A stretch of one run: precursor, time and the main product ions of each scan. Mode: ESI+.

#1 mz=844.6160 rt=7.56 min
#peak_mz  Abundance
844.6254  100
786.6005  27
785.5464  23
776.5969  2
686.4360  2
682.6383  10
664.6251  8
661.5491  2
652.5938  2
184.0738  6

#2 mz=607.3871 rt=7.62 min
#peak_mz  Abundance
607.3859  100
551.3306  80
551.3054  7
495.2694  75
439.2314  3
439.1981  36
383.1385  18
327.0839  6

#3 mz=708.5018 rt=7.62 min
#peak_mz  Abundance
708.5077  100
663.4492  68
607.4024  41
551.3365  15
495.2678  9

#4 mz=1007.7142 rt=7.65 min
#peak_mz  Abundance
1007.7106  20
813.6840  100
184.0735  10

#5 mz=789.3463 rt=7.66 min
#peak_mz  Abundance
787.6502  4
786.1722  2
786.1439  3
771.6611  2
770.6680  4
186.0777  3
185.0763  19
184.0733  100
124.9998  5

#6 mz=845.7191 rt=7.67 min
#peak_mz  Abundance
787.6671  100
787.5956  3
184.0733  30

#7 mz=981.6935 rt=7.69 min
#peak_mz  Abundance
981.6940  21
787.6655  100
184.0734  16

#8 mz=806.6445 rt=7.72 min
#peak_mz  Abundance
806.6408  100
777.1101  5
665.6087  2
665.5826  5
604.6064  8
586.5883  4
504.8416  2
415.3196  2
385.2703  2
184.0726  10

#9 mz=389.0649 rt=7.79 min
#peak_mz  Abundance
389.0697  5
371.0524  14
195.0362  100
152.9901  3
134.9784  5
116.9686  38

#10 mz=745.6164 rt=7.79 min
#peak_mz  Abundance
745.6132  81
727.6243  15
727.5931  27
604.6332  9
604.5975  100
604.5140  9
586.6042  12
586.5795  15
364.3408  17
184.0732  9

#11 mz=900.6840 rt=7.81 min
#peak_mz  Abundance
900.6799  100
897.8115  1
842.6556  1
841.5956  2
840.5065  1
184.0732  11
86.0993  1

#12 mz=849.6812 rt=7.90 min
#peak_mz  Abundance
849.6762  100
790.6105  20
666.6187  12
184.0739  2
146.9800  1

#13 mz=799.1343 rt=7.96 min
#peak_mz  Abundance
799.1296  74
737.5870  15
617.5200  14
617.4849  14
605.0748  23
605.0623  38
587.0717  13
411.0446  100
217.0177  70
184.0771  16

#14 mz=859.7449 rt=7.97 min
#peak_mz  Abundance
841.7119  4
823.6736  24
821.6729  2
801.6840  100
800.5377  8
764.5959  61
762.1476  3
640.6022  65
184.0737  55

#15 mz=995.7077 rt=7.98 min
#peak_mz  Abundance
995.7136  21
801.6844  100
184.0732  14

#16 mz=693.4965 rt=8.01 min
#peak_mz  Abundance
633.4934  39
633.4704  81
573.4606  5
377.2374  25
355.2791  6
321.2107  100
295.1954  30

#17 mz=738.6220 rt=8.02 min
#peak_mz  Abundance
738.6266  100
678.5167  11
580.5414  10
577.5214  10
549.4915  38
549.4759  12
467.3703  48
465.3537  33
439.3447  17
369.3578  24

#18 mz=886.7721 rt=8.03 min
#peak_mz  Abundance
886.7786  100
863.6300  11
827.5847  43
815.6703  7
765.6010  14
703.6054  10
617.5209  6
598.3695  9
184.0834  10
86.0971  7

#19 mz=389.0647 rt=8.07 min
#peak_mz  Abundance
389.0663  6
371.0551  15
329.0055  2
195.0364  100
152.9898  3
134.9796  5
116.9688  38

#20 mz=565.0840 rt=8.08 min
#peak_mz  Abundance
565.0814  10
371.0545  100
353.0433  3
329.0058  14
310.9971  4
295.0020  3
268.9506  5
195.0360  33
116.9694  7

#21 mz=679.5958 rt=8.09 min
#peak_mz  Abundance
679.5917  100
602.5247  4
574.4891  13
408.3234  11
381.3014  10
59.0639  39

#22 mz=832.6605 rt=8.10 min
#peak_mz  Abundance
832.6681  100
830.0555  1
830.0155  1
773.5097  11
670.6600  4
669.6606  1
652.6469  2
649.5124  9
627.5480  2
184.0738  9

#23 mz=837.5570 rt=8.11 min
#peak_mz  Abundance
837.5601  24
835.0406  2
778.6093  100
654.6157  52
643.5751  4
643.5261  50
217.0173  13

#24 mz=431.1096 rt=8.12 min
#peak_mz  Abundance
431.1113  3
237.1051  2
237.0834  100
217.0153  4
195.0358  80
159.0159  2
152.9911  3
134.9795  5
116.9693  23

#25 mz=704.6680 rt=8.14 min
#peak_mz  Abundance
704.6649  100
672.5084  6
646.6324  11
628.6023  5
262.2533  2
184.0731  25
59.0749  3
59.0638  11

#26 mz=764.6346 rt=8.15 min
#peak_mz  Abundance
764.6346  54
623.5163  6
579.5309  100
575.5016  18
491.4093  3
491.3720  19
467.3761  8
385.2852  4
306.3071  3
253.2494  4

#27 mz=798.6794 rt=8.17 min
#peak_mz  Abundance
798.6819  100
780.6687  95
636.6295  6
618.6155  45
602.6207  2
600.6050  15
588.6014  2
264.2688  20
250.2534  5
184.0718  6

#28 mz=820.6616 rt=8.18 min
#peak_mz  Abundance
820.6570  100
817.7064  1
802.7499  1
762.6022  10
761.6329  16
637.6386  10
187.0821  3
186.0752  6
185.0748  2
184.0752  13

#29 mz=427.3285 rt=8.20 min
#peak_mz  Abundance
427.3270  100
418.3269  62
264.2706  26
233.0019  12
162.9537  3
162.9429  3
118.9156  20
86.0994  4

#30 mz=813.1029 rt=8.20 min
#peak_mz  Abundance
650.6504  14
634.6447  40
632.6327  100
265.2709  39
264.2686  17
184.0720  78

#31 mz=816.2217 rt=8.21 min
#peak_mz  Abundance
813.1196  3
797.6871  7
184.0733  100
125.0004  5
86.0986  2

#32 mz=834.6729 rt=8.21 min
#peak_mz  Abundance
834.6738  100
832.0475  2
805.1338  7
794.5710  2
764.5467  1
693.6254  2
632.6324  7
614.6177  5
518.8622  2
184.0733  3

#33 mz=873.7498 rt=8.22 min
#peak_mz  Abundance
873.7626  11
815.7008  100
814.5748  4
184.0732  23

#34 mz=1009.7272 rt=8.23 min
#peak_mz  Abundance
1009.7289  24
815.6985  100
184.0729  15

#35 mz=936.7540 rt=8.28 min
#peak_mz  Abundance
936.7509  23
878.6985  100
851.7001  2
838.6893  5
779.6093  2
655.6140  3
184.0728  9

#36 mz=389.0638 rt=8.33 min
#peak_mz  Abundance
389.0659  5
371.0538  17
195.0358  100
152.9891  3
134.9789  5
116.9685  36

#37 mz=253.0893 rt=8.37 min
#peak_mz  Abundance
253.0891  7
195.0353  100
152.9907  3
134.9780  5
116.9683  70
114.9534  4
88.9380  3
59.0641  37

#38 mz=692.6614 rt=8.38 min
#peak_mz  Abundance
692.6706  100
674.6517  8
308.2920  15
280.2697  11
195.0344  13
184.0740  9
116.9644  2
59.0631  11

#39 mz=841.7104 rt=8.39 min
#peak_mz  Abundance
841.7089  100
835.7606  2
835.6797  46
782.6231  12
781.6179  1
781.4838  2
658.6351  4
647.6167  2
184.0727  17

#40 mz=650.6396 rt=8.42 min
#peak_mz  Abundance
650.6451  23
632.6271  100
614.6030  9
341.3108  5
339.2875  3
282.2820  4
266.2777  5
265.2702  15
264.2937  5
264.2667  18

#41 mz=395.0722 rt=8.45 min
#peak_mz  Abundance
395.0729  100
294.0095  8
232.9833  2
219.0512  12
201.0451  83
149.0212  4
140.9878  13
98.9411  11

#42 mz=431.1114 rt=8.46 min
#peak_mz  Abundance
431.1058  7
237.0825  100
195.0355  68
152.9939  3
134.9796  5
116.9683  17

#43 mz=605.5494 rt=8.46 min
#peak_mz  Abundance
605.5477  100
587.5991  4
575.6016  2
411.0427  1
283.2823  2
282.2788  2
265.2722  9
264.2675  13
253.2737  1
252.2663  1

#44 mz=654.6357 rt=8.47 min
#peak_mz  Abundance
654.6349  100
644.5894  9
636.6277  17
618.6029  3
606.6151  3
549.4911  3
495.4372  5
409.3317  5
383.3163  4
381.2936  5

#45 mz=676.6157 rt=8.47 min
#peak_mz  Abundance
676.6202  100
641.5518  15
616.1547  3

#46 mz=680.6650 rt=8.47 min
#peak_mz  Abundance
680.6635  100
663.4583  8
575.5017  85
547.4712  18
435.3419  14
409.3335  18
407.3152  69
383.3143  51
381.3010  16
59.0640  16

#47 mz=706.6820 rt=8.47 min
#peak_mz  Abundance
706.6780  100
704.4345  1
671.5953  1
630.6404  2
630.6139  4
612.5989  2
573.4911  2
383.3214  1
264.2717  2
59.0640  15

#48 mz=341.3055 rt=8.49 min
#peak_mz  Abundance
341.3068  100
259.0601  11

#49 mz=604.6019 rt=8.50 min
#peak_mz  Abundance
604.6000  100
586.5937  9
574.5939  4
282.2817  3
264.2682  22
254.2506  3
252.2686  2
250.2535  3
236.2381  23
224.2369  3

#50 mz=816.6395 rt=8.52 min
#peak_mz  Abundance
816.6397  47
814.1522  4
798.6852  3
798.0535  3
757.5176  3
604.5925  3
195.0354  51
185.0771  16
184.0726  100
116.9729  5

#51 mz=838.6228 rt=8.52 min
#peak_mz  Abundance
838.6339  67
835.9891  5
791.5546  8
779.6078  23
773.5364  5
761.5044  14
655.6199  20
644.5936  100
217.0163  10
184.0721  8

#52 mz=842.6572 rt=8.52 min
#peak_mz  Abundance
842.6535  100
784.5847  14
782.5729  11
738.4349  14
718.5233  14
648.5540  10
630.6191  13
195.0352  93
184.0722  19
116.9701  6

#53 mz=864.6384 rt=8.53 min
#peak_mz  Abundance
864.6354  35
670.6110  100
217.0165  5

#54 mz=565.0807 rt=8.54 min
#peak_mz  Abundance
565.0786  7
371.0545  100
353.0391  4
329.0069  11
310.9982  7
268.9468  3
195.0358  27
116.9689  4

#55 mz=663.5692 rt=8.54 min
#peak_mz  Abundance
663.5689  43
607.3937  100
607.3771  15
551.3455  29
551.3207  74
495.2731  90
439.2015  38
369.3496  29
313.2820  5
277.2189  20

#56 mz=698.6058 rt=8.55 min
#peak_mz  Abundance
698.6148  100
680.6664  3
680.5965  10
425.3218  8
369.3525  55

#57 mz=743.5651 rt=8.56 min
#peak_mz  Abundance
613.4443  84
599.4391  25
591.4474  25
573.4407  33
537.3969  100
375.2094  13
205.0843  19

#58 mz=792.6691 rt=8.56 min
#peak_mz  Abundance
792.6644  100
733.5446  10
732.5717  8
651.5268  12
603.5276  23
519.3934  7
495.4075  14
493.3891  27
385.2711  12
310.3125  10

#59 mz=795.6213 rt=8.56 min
#peak_mz  Abundance
795.6100  100
663.3866  4
495.3816  6
390.3156  3
389.3041  6
184.0722  14

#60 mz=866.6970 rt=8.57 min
#peak_mz  Abundance
866.6981  100
808.5881  3
808.5630  2
781.5437  2
686.6840  1
672.6137  34
672.5593  1
671.6064  11
217.0191  2
184.0740  7

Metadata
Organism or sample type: Homo sapiens
This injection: material: plasma; method: QTOF positive mode
Title: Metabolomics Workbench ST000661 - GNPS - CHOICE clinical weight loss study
